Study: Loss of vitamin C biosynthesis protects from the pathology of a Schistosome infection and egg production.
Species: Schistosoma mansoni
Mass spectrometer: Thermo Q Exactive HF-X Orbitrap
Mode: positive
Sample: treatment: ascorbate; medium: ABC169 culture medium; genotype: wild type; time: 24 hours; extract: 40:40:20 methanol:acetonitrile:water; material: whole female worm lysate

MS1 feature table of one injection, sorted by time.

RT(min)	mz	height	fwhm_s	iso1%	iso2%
13.13	370.294	1.5e5	10	-	-
13.13	127.123	1.4e5	7	-	-
13.13	111.091	1.4e5	24	-	-
13.13	130.159	1.0e5	23	-	-
13.13	87.044	7.8e4	25	-	-
13.13	109.101	7.7e4	46	-	-
13.13	139.050	7.6e4	14	-	-
13.13	153.065	7.3e4	15	-	-
13.13	300.470	6.8e4	88	-	-
13.13	344.227	6.8e4	24	-	-
13.13	433.330	6.4e4	22	-	-
13.13	214.099	5.7e4	8	-	-
13.13	129.074	5.4e4	7	-	-
13.13	74.061	5.1e4	12	-	-
13.13	386.154	4.6e4	9	-	-
13.13	257.148	4.4e4	12	-	-
13.13	137.070	4.3e4	21	-	-
13.15	104.070	2.1e6	10	3	-
13.15	111.055	4.1e5	111	-	-
13.15	162.112	2.4e5	87	-	-
13.15	211.107	8.7e4	27	-	-
13.15	111.074	8.3e4	21	-	-
13.15	157.073	7.1e4	24	-	-
13.15	82.052	4.7e4	12	-	-
13.17	117.102	8.6e4	60	-	-
13.17	212.089	7.8e4	13	-	-
13.17	132.077	7.4e4	12	-	-
13.21	297.959	3.8e4	30	-	-
13.23	131.081	2.2e5	12	-	-
13.23	175.112	5.7e4	6	-	-
13.25	166.051	5.5e4	13	-	-
13.25	428.035	4.8e4	14	-	-
13.27	458.346	1.3e5	84	-	-
13.29	210.997	7.0e4	24	-	-
13.29	159.076	5.6e4	24	-	-
13.31	154.044	7.1e4	38	-	-
13.31	950.929	6.4e4	10	-	-
13.31	157.097	5.5e4	17	-	-
13.31	155.154	5.4e4	65	-	-
13.31	166.107	5.3e4	7	-	-
